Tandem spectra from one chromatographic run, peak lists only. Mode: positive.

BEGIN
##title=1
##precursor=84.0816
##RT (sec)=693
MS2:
1) (84.087) 401
2) (84.084) 602
3) (84.081) 999
4) (84.079) 450
5) (84.076) 250
6) (84.049) 49
END

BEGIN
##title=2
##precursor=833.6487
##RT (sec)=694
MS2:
1) (833.654) 910
2) (833.646) 999
3) (775.619) 252
4) (775.611) 333
5) (775.595) 496
6) (775.587) 333
7) (775.571) 252
8) (769.594) 162
9) (769.547) 252
END

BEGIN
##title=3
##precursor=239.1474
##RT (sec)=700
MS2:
1) (239.144) 999
2) (221.223) 38
3) (221.120) 38
4) (211.935) 38
5) (197.088) 119
6) (180.060) 77
7) (133.086) 273
8) (89.058) 119
END

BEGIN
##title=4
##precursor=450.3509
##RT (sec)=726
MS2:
1) (450.350) 934
2) (450.344) 999
3) (224.060) 65
4) (161.128) 65
5) (119.080) 65
6) (89.118) 65
7) (60.063) 65
8) (59.972) 65
9) (59.070) 268
10) (59.062) 398
END

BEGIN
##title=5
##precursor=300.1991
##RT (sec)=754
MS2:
1) (300.201) 554
2) (300.197) 554
3) (283.246) 109
4) (283.191) 223
5) (283.184) 722
6) (283.177) 999
7) (283.170) 945
8) (283.160) 168
9) (177.108) 168
10) (133.085) 109
11) (89.060) 109
12) (80.948) 54
END

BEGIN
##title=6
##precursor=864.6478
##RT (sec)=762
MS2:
1) (864.657) 580
2) (864.648) 999
3) (864.636) 649
4) (184.074) 40
END

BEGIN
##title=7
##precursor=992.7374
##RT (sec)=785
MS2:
1) (992.748) 999
2) (992.734) 879
3) (810.616) 104
END

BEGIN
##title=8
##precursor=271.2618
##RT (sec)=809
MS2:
1) (271.265) 999
2) (169.057) 51
3) (137.088) 51
4) (125.090) 51
5) (111.120) 51
6) (103.075) 51
7) (57.074) 51
8) (57.033) 51
END

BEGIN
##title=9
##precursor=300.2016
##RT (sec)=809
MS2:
1) (300.204) 651
2) (283.262) 98
3) (283.210) 98
4) (283.193) 201
5) (283.179) 548
6) (283.172) 999
7) (283.165) 348
8) (240.987) 98
9) (214.957) 98
10) (177.112) 98
11) (133.081) 250
12) (89.064) 98
13) (89.056) 98
14) (59.061) 49
END

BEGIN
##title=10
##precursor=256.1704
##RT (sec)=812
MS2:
1) (256.171) 299
2) (239.185) 98
3) (239.153) 999
4) (239.142) 548
5) (214.152) 98
6) (196.922) 98
7) (133.086) 152
8) (113.036) 98
END

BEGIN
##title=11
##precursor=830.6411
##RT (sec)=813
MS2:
1) (830.644) 999
2) (770.532) 127
3) (689.600) 127
END

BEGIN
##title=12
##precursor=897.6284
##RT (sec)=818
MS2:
1) (897.636) 999
2) (897.627) 841
3) (897.619) 825
4) (894.831) 79
5) (104.107) 39
END

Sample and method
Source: Homo sapiens
Preparation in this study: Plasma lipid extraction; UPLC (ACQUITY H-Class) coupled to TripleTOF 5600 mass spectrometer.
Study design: Plasma lipidomics of women with cervical intraepithelial neoplasia grades 1 and 2/3, cervical cancer, and healthy controls. The study asks how plasma lipids change along progression from normal to precancer to cancer.
Clinical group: cervical cancer
Material: plasma
Project: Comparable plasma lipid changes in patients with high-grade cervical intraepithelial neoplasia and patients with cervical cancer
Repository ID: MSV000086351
